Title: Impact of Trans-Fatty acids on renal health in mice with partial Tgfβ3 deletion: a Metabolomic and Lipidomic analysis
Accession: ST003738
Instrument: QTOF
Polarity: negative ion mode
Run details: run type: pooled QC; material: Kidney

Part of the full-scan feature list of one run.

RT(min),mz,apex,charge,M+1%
0.73,115.004,4.2e3,-,-
0.73,356.008,4.0e3,-,-
0.75,160.843,9.9e5,-,-
0.75,162.840,9.2e5,-,-
0.75,197.809,6.2e5,-,-
0.75,195.812,5.1e5,-,-
0.75,199.806,3.0e5,-,-
0.75,164.836,2.8e5,1,2
0.75,201.802,5.8e4,-,-
0.75,158.847,4.9e4,-,-
0.75,214.049,3.6e4,-,-
0.75,128.035,3.3e4,1,7
0.75,193.816,2.2e4,-,-
0.75,161.842,2.1e4,-,-
0.75,163.840,1.8e4,-,-
0.75,218.104,1.7e4,1,12
0.75,198.808,1.2e4,-,-
0.75,382.109,1.1e4,-,-
0.75,196.811,1.0e4,-,-
0.75,167.021,8.1e3,-,-
0.75,200.805,5.5e3,-,-
0.75,383.110,5.3e3,1,24
0.75,203.799,4.8e3,-,-
0.75,507.069,4.4e3,-,-
0.75,485.087,4.4e3,-,-
0.75,146.082,4.3e3,-,-
0.75,108.902,4.2e3,-,-
0.76,360.072,6.8e4,1,13
0.76,381.111,6.0e4,-,-
0.76,337.045,4.5e4,1,11
0.76,292.073,2.3e4,1,14
0.76,332.019,4.6e3,-,-
0.76,179.841,4.6e3,-,-
0.76,420.034,4.4e3,-,-
0.78,242.081,2.8e5,1,7
0.78,125.873,1.7e5,1,3
0.78,152.996,2.3e4,-,-
0.78,168.043,2.0e4,1,7
0.78,129.867,1.7e4,-,-
0.78,185.875,1.3e4,1,22
0.78,123.878,9.7e3,-,-
0.78,141.868,8.8e3,-,-
0.78,143.865,5.5e3,-,-
0.78,171.006,5.4e3,-,-
0.78,177.845,4.7e3,-,-
0.78,549.176,4.0e3,-,-
0.80,185.022,1.4e5,1,5
0.80,110.985,7.1e4,1,1
0.80,442.125,1.8e4,1,14
0.80,200.881,1.5e4,-,-
0.80,346.127,1.5e4,1,18
0.80,273.910,1.4e4,-,-
0.80,309.887,1.0e4,-,-
0.80,245.043,9.0e3,-,-
0.80,311.884,6.5e3,-,-
0.80,202.878,5.5e3,-,-
0.80,115.021,5.3e3,-,-
0.80,275.908,5.2e3,-,-
0.80,187.098,4.7e3,-,-
0.81,273.038,2.4e5,1,8
0.81,955.972,1.9e4,1,19
0.81,78.959,1.9e4,-,-
0.81,530.141,9.3e3,1,21
0.81,241.012,8.4e3,-,-
0.81,187.041,8.2e3,-,-
0.81,121.029,7.1e3,-,-
0.81,157.845,4.7e3,-,-
0.83,412.168,7.2e3,-,-
0.83,178.921,4.0e3,-,-
0.85,302.101,4.8e4,1,11
0.85,89.025,2.1e4,1,4
0.85,197.991,6.3e3,-,-
0.85,213.015,5.9e3,-,-
0.85,376.191,5.9e3,1,20
0.85,230.986,4.8e3,-,-
0.86,514.285,2.7e4,1,31
0.86,317.082,5.5e3,1,29
0.86,409.108,5.3e3,-,-
0.86,93.035,4.7e3,-,-
0.86,197.061,4.0e3,-,-
0.88,213.055,9.1e3,-,-
0.90,126.995,6.9e4,1,6
0.91,262.971,4.0e3,-,-
0.96,92.994,4.7e3,-,-
0.96,347.093,4.3e3,1,29
1.03,338.985,1.6e4,1,35
1.03,180.974,9.5e3,1,7
1.03,558.120,4.5e3,1,35
1.05,223.028,5.2e4,1,20
1.05,294.994,1.3e4,1,26
1.05,239.060,1.3e4,1,22
1.05,289.087,9.5e3,1,22
1.05,328.956,8.8e3,1,34
1.05,293.987,6.2e3,-,-
1.05,370.003,5.6e3,1,27
1.05,381.991,4.6e3,1,27
1.05,180.988,4.6e3,-,-
1.05,430.007,4.5e3,-,-
1.06,383.983,7.2e4,1,25
1.06,355.029,2.7e4,1,24
1.06,329.030,2.6e4,1,20
1.06,373.954,2.0e4,1,26
1.10,269.123,4.7e3,1,17
1.16,136.984,1.1e4,-,-
1.16,255.011,5.9e3,-,-
1.18,311.223,8.3e3,1,19
1.18,252.997,4.3e3,-,-
1.30,447.976,4.1e3,-,-
1.31,458.003,1.4e4,1,33
1.35,429.048,4.3e3,-,-
1.36,417.229,9.9e3,1,25
1.43,265.148,1.9e5,1,12
1.45,96.961,3.1e4,-,-
1.53,297.153,3.4e4,1,21
1.61,309.175,7.3e4,1,15
1.63,265.156,3.9e4,1,14
1.65,295.228,9.9e3,1,18
1.68,666.060,3.8e4,1,44
1.71,353.201,4.4e4,1,17
1.76,397.227,2.3e4,1,19
1.76,532.021,1.6e4,1,41
1.76,477.067,4.7e3,1,32
1.78,441.253,1.0e4,1,25
1.78,503.067,5.0e3,1,41
1.80,183.012,4.4e3,-,-
1.81,311.169,1.6e5,1,18
1.81,485.279,5.5e3,1,26
1.83,297.244,9.4e3,1,23
1.83,521.991,5.6e3,-,-
2.00,293.180,7.0e4,1,15
2.03,421.227,5.6e3,1,19
2.11,507.273,5.0e3,1,32
2.15,325.185,2.0e5,1,17
2.15,393.172,4.3e3,1,26
2.15,183.012,4.2e3,-,-
2.28,337.206,2.3e4,1,20
2.31,524.279,8.7e4,1,27
2.31,327.233,4.5e3,1,24
2.36,500.280,1.5e5,1,26
2.36,476.279,2.1e4,1,26
2.36,568.266,7.7e3,1,28
2.36,303.233,7.5e3,1,25
2.41,612.331,2.8e4,1,31
2.41,452.279,1.1e4,1,21
2.43,381.232,1.4e4,1,25
2.46,564.331,4.3e4,1,28
2.46,588.331,3.3e4,1,30
2.46,504.310,7.6e3,1,28
2.46,528.309,5.8e3,1,38
2.48,309.964,5.8e3,-,-
2.51,425.258,8.1e3,1,22
2.58,339.201,1.0e5,1,19
2.58,483.273,1.2e4,1,25
2.63,656.378,8.4e3,1,35
2.63,526.294,4.2e3,-,-
2.65,452.279,7.0e4,1,23
2.65,255.233,5.6e3,1,21
2.65,509.289,4.6e3,1,33
2.65,520.266,4.1e3,1,26
2.66,736.138,1.9e4,1,55
2.68,670.394,5.0e3,1,40
2.70,551.086,6.1e3,-,-
2.71,606.039,2.7e4,1,47
2.71,577.085,8.7e3,1,51
2.71,596.010,7.7e3,1,44
2.75,608.319,5.6e3,1,38
2.76,540.332,1.6e5,1,24
2.76,480.310,2.5e4,1,24
2.76,592.301,4.2e3,1,35
2.83,460.284,4.4e3,1,27
2.85,526.294,7.7e3,1,32
2.85,590.346,4.6e3,1,29
2.86,321.211,7.2e3,1,19
2.96,608.355,5.3e3,1,31
2.98,478.295,8.0e4,1,25
3.00,281.249,4.9e3,1,24
3.05,685.402,8.7e3,1,37
3.10,506.326,4.5e3,-,-
3.13,566.347,3.0e4,1,32
3.15,496.268,6.0e3,-,-
3.21,436.284,2.3e4,1,23
3.26,642.399,7.9e3,1,36
3.26,423.252,4.7e3,1,24
3.35,485.283,5.9e3,1,36
3.40,432.279,4.2e3,1,26
3.41,729.383,4.0e3,1,39
3.45,474.193,4.0e3,1,34
3.50,599.321,2.0e4,1,28
3.51,480.310,2.1e4,1,27
3.53,526.352,1.2e4,1,31
3.58,462.299,2.3e4,1,25
3.71,522.284,5.4e3,1,29
3.81,327.233,3.9e4,1,23
3.81,610.373,1.2e4,1,36
3.85,480.311,1.5e5,1,21
3.85,283.264,7.0e3,1,24
3.85,548.297,6.2e3,1,37
3.88,500.208,9.5e3,1,32
3.88,490.178,4.9e3,1,31
3.88,371.220,4.0e3,1,19
